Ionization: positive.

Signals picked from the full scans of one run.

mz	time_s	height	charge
169.978	597	1.7e1	-
186.961	598	3.3e1	-
159.964	598	1.2e1	-
113.017	599	1.2e1	-
130.967	601	4.1e1	-
141.000	601	1.2e1	-
241.888	602	1.6e1	-
415.214	602	5.0e1	-
145.934	602	1.3e1	-
446.252	603	2.3e1	-
139.990	605	3.3e1	-
113.014	608	1.4e1	-
128.954	608	4.3e1	-
145.928	610	1.0e1	-
117.963	610	1.1e1	-
165.987	611	1.0e1	-
140.997	613	1.0e1	-
141.961	613	4.4e1	-
128.952	614	4.3e1	-
360.311	614	3.4e1	-
111.984	614	1.8e1	-
338.236	614	1.6e1	-
346.292	614	3.5e1	-
346.299	615	3.9e1	-
568.234	616	1.1e1	-
191.182	616	1.0e1	-
366.143	617	4.5e1	2
285.114	617	1.0e1	-
368.142	617	3.5e1	-
705.330	617	3.3e1	-
110.018	617	3.0e1	-
704.314	617	2.1e1	-
701.356	618	3.7e1	1
569.241	618	2.3e1	-
297.240	618	1.0e1	-
741.276	618	1.0e1	-
677.375	618	3.2e1	-
733.286	618	2.0e1	-
571.238	619	1.9e1	-
335.257	619	4.1e1	-
515.320	619	2.8e1	1
101.071	619	1.0e1	-
358.164	619	9.3e0	-
140.993	620	1.2e1	-
143.960	621	1.4e1	-
390.326	621	2.2e1	-
390.320	622	3.0e1	-
706.313	622	1.1e1	-
258.892	622	9.9e0	-
404.334	622	3.0e1	-
732.285	622	1.1e1	-
569.236	623	1.8e1	-
143.963	623	1.6e1	-
498.306	623	2.5e1	-
111.986	624	2.1e1	-
102.030	626	1.1e1	-
113.966	626	4.8e1	-
143.958	626	1.8e1	-
110.018	627	3.6e1	-
139.985	627	2.6e1	-
390.333	627	1.5e1	-
492.274	627	2.6e1	-
113.014	628	1.5e1	-
412.208	628	1.3e1	-
117.956	629	1.2e1	-
337.243	629	1.1e1	-
139.991	630	2.6e1	-
492.263	630	2.0e1	-
154.992	630	1.7e1	-
112.516	631	1.3e1	-
241.884	631	1.0e1	-
113.967	632	4.6e1	-
515.316	633	4.0e1	-
702.350	633	2.0e1	-
169.977	633	1.3e1	-
1375.690	633	1.1e1	-
337.249	633	1.1e1	-
705.824	634	2.8e1	-
130.966	634	2.5e1	-
731.789	634	1.0e1	-
704.327	634	4.2e1	2
368.146	634	3.5e1	-
366.143	634	2.2e1	-
293.209	634	2.1e1	-
707.323	634	2.1e1	-
358.152	634	1.7e1	-
286.119	634	1.3e1	-
243.216	635	2.7e1	-
569.239	635	2.2e1	-
577.280	635	1.5e1	-
659.366	635	4.3e1	-
595.280	635	2.2e1	-
366.143	635	2.2e1	-
368.640	635	1.7e1	-
741.273	635	1.1e1	-
617.272	636	1.8e1	-
141.958	637	4.2e1	-
111.982	637	1.6e1	-
156.968	637	9.9e0	-
140.996	638	1.4e1	-
677.370	638	1.7e1	-
366.148	639	2.1e1	2
112.518	639	1.3e1	-
110.017	642	3.3e1	-
113.014	642	1.8e1	-
112.957	643	1.3e1	-
452.236	644	2.1e1	-
492.265	644	3.6e1	-
169.978	645	1.1e1	-
154.988	647	1.9e1	-
186.959	648	3.9e1	-
140.991	648	1.1e1	-
241.883	649	1.8e1	-
112.960	649	1.5e1	-
521.286	650	1.1e1	-
111.981	651	1.3e1	-
130.968	653	3.5e1	-
101.073	653	1.0e1	-
520.271	653	3.1e1	-
158.003	653	1.2e1	-
128.953	654	3.7e1	-
117.960	656	1.1e1	-
348.140	657	1.2e1	-
351.150	658	1.4e1	-
186.961	658	4.6e1	-
182.978	658	1.9e1	-
184.985	659	2.6e1	-
115.964	659	2.3e1	-
335.263	660	1.0e1	-
141.965	660	3.9e1	-
139.988	661	3.9e1	-
169.979	662	1.5e1	-
184.990	663	2.3e1	-
141.983	664	2.0e1	-
113.014	664	1.6e1	-
154.990	664	1.9e1	-
701.368	664	1.4e1	-
241.888	665	1.6e1	-
505.255	666	3.0e1	-
143.961	667	3.0e1	-
527.234	668	3.8e1	-
488.252	668	1.2e1	-
558.168	669	1.4e1	-
169.975	669	1.1e1	-
111.978	669	1.0e1	-
494.332	670	1.1e1	-
186.956	671	2.9e1	-
291.196	671	2.1e1	-
101.068	671	9.9e0	-
334.242	672	2.2e1	-
159.967	672	1.1e1	-
115.961	672	1.9e1	-
241.881	672	1.7e1	-
141.961	673	4.1e1	-
337.271	673	3.2e1	-
143.962	674	2.3e1	-
112.516	674	1.7e1	-
111.984	674	1.7e1	-
452.241	675	3.6e1	-
543.317	675	1.8e1	-
337.276	675	2.6e1	-
637.199	675	1.8e1	-
622.266	675	1.1e1	-
165.985	675	1.0e1	-
561.274	676	3.5e1	-
115.967	676	2.8e1	-
635.202	676	5.4e1	-
632.190	676	3.2e1	-
596.302	676	1.9e1	-
287.631	676	1.5e1	-
619.258	676	1.4e1	-
601.269	677	4.5e1	-
535.210	677	1.0e1	-
117.961	677	9.2e0	-
636.213	677	1.7e1	-
633.198	678	3.9e1	1
568.227	679	2.2e1	-
115.963	679	2.1e1	-
569.238	679	1.2e1	-
532.340	679	1.9e1	-
532.348	680	2.0e1	-
130.965	681	2.4e1	-
100.012	681	1.0e1	-
701.368	682	2.4e1	-
636.201	682	1.8e1	-
145.954	682	1.3e1	-
482.325	682	1.8e1	-
241.887	683	1.4e1	-
243.884	683	1.2e1	-
354.268	683	2.6e1	-
524.284	684	9.1e0	-
184.985	684	2.3e1	-
128.948	684	2.2e1	-
141.961	686	4.5e1	-
523.284	686	3.2e1	-
111.519	686	2.9e1	-
559.169	686	1.0e1	-
561.181	687	1.7e1	-
333.241	687	5.5e1	-
128.954	687	2.9e1	-
528.231	687	1.5e1	-
534.202	687	1.2e1	-
112.517	688	1.7e1	-
460.280	689	3.7e1	-
139.988	689	4.5e1	-
522.585	690	1.2e1	-
143.961	690	2.4e1	-
130.964	690	2.1e1	-
412.210	691	3.7e1	-
529.243	691	2.5e1	-
453.237	691	1.3e1	-
156.991	691	9.8e0	-
452.242	692	4.9e1	1
287.626	692	1.8e1	-
636.192	692	1.2e1	-
602.258	692	1.2e1	-
337.159	692	1.0e1	-
165.991	692	1.0e1	-
158.961	693	5.2e1	-
287.120	693	1.4e1	-
130.969	693	2.5e1	-
633.193	693	1.8e1	-
581.285	694	1.4e1	-
497.305	694	3.6e1	-
529.254	694	2.7e1	-
336.250	695	3.1e1	-
543.283	695	2.5e1	-
489.255	695	2.0e1	-
533.351	695	2.0e1	-
560.370	695	1.8e1	-
311.026	695	1.6e1	-
405.261	695	1.5e1	-
580.281	695	3.0e1	-
186.959	695	2.3e1	-
635.200	696	3.3e1	-
539.300	696	2.9e1	-
569.236	696	2.7e1	-
511.240	696	1.4e1	-
532.341	696	5.4e1	-
423.266	696	1.5e1	-
154.995	696	1.4e1	-
498.302	696	1.3e1	-
286.121	697	1.4e1	-
568.230	698	2.8e1	-
309.029	698	9.1e0	-
354.268	699	5.6e1	-
635.220	699	1.7e1	-
117.962	699	1.0e1	-
601.254	699	2.2e1	-
243.214	699	1.4e1	-
580.276	700	2.9e1	-
598.312	700	1.3e1	-
619.284	700	2.9e1	-
101.067	700	1.2e1	-
128.951	701	2.5e1	-
130.969	702	2.0e1	-
128.955	703	2.5e1	-
112.517	703	2.2e1	-
113.015	703	1.8e1	-
100.012	704	1.1e1	-
140.994	705	1.7e1	-
241.884	706	1.5e1	-
243.885	706	1.3e1	-
140.960	707	9.1e0	-
139.988	707	4.1e1	-
184.985	707	3.3e1	-
523.286	708	3.2e1	-
165.985	709	1.4e1	-
186.959	710	2.2e1	-
130.965	711	1.5e1	-
223.983	711	9.1e0	-
507.272	713	1.7e1	-
489.260	714	3.2e1	-
243.881	714	9.1e0	-
143.960	715	3.3e1	-
128.951	716	1.9e1	1
114.013	716	9.1e0	-
101.070	716	1.1e1	-
117.958	716	1.1e1	-
145.957	717	1.3e1	-
111.519	717	3.8e1	-
336.261	717	1.7e1	-
115.965	719	2.8e1	-
146.978	719	1.0e1	-
113.014	719	1.7e1	-
154.995	719	1.3e1	-
139.987	720	4.2e1	-
433.231	720	2.3e1	-
110.018	721	3.2e1	-
184.986	722	3.5e1	-
445.312	722	3.0e1	-
424.357	722	1.7e1	-
379.303	722	1.5e1	-
357.261	723	5.3e1	-
440.355	723	1.7e1	-
117.962	723	1.6e1	-
243.881	723	1.5e1	-
186.970	724	2.9e1	-
424.347	725	1.5e1	-
142.993	725	1.1e1	-
112.963	725	1.0e1	-
140.994	725	2.4e1	-
358.267	725	1.0e1	-
165.992	726	1.6e1	-
145.956	726	1.5e1	-
130.966	726	1.5e1	-
182.963	727	2.4e1	-
154.977	727	2.1e1	-
137.964	727	9.1e0	-
100.009	728	1.0e1	-
581.291	728	9.1e0	-
169.981	729	1.0e1	-
262.143	729	1.6e1	-
277.179	730	4.5e1	-
595.246	730	1.5e1	-
117.965	731	1.1e1	-
480.305	731	1.8e1	-
137.969	731	1.3e1	-
245.877	731	1.2e1	-
139.989	732	5.4e1	-
128.956	732	1.5e1	-
154.966	732	1.3e1	-
619.281	733	1.5e1	-
243.885	733	1.4e1	-
117.961	735	1.4e1	-
415.218	735	1.1e1	-
130.967	736	1.8e1	-
277.214	736	1.3e1	-
111.520	736	3.3e1	-
141.987	736	2.2e1	-
140.998	736	2.1e1	-
223.987	738	1.5e1	-
100.011	739	1.3e1	-
158.961	739	4.3e1	-
335.269	740	1.9e1	-
433.246	740	1.2e1	-
165.986	740	1.3e1	-
117.960	741	1.5e1	-
186.972	742	3.8e1	-
184.984	743	3.5e1	-
243.883	743	1.6e1	-
101.070	743	1.4e1	-
101.010	743	1.1e1	-
182.964	744	2.4e1	-
142.990	744	1.3e1	-
128.952	744	2.0e1	-
241.883	745	1.8e1	-
138.971	745	1.0e1	-
100.014	746	1.7e1	-
165.992	748	1.5e1	-
139.991	749	5.2e1	-
141.959	749	3.9e1	-
480.305	749	3.4e1	-
128.953	749	1.8e1	-
144.979	749	1.0e1	-
539.330	749	1.0e1	-
158.961	750	3.5e1	-
182.969	751	2.8e1	-
100.010	751	1.3e1	-
128.948	752	1.2e1	-
100.953	753	1.1e1	-
301.146	754	2.9e1	-
313.901	754	1.0e1	-
128.952	755	1.6e1	-
205.088	755	9.1e0	-
158.961	756	3.5e1	-
125.965	756	1.5e1	-
301.140	756	3.8e1	-
149.023	756	3.5e1	-
115.965	756	2.9e1	-
141.957	758	2.9e1	-
137.969	759	1.1e1	-
243.886	759	2.7e1	-
241.888	759	1.7e1	-
284.911	759	1.1e1	-
138.973	759	1.1e1	-
241.884	760	2.4e1	-
145.957	760	2.0e1	-
101.069	760	1.4e1	-
182.967	761	3.7e1	-
112.517	761	3.4e1	-
165.987	762	2.0e1	-
130.969	762	1.3e1	-
141.961	763	3.7e1	-
117.962	763	1.5e1	-
140.996	763	2.7e1	-
142.988	763	1.8e1	-
137.963	764	1.0e1	-
113.962	765	3.6e1	-
165.987	765	1.2e1	-
100.012	766	1.7e1	-
156.990	766	1.3e1	-
186.971	766	2.8e1	-
183.958	767	1.0e1	-
223.984	767	1.9e1	-
145.955	767	1.8e1	-
111.975	767	1.3e1	-
154.966	768	1.7e1	-
141.960	768	2.9e1	-
143.958	769	3.5e1	-
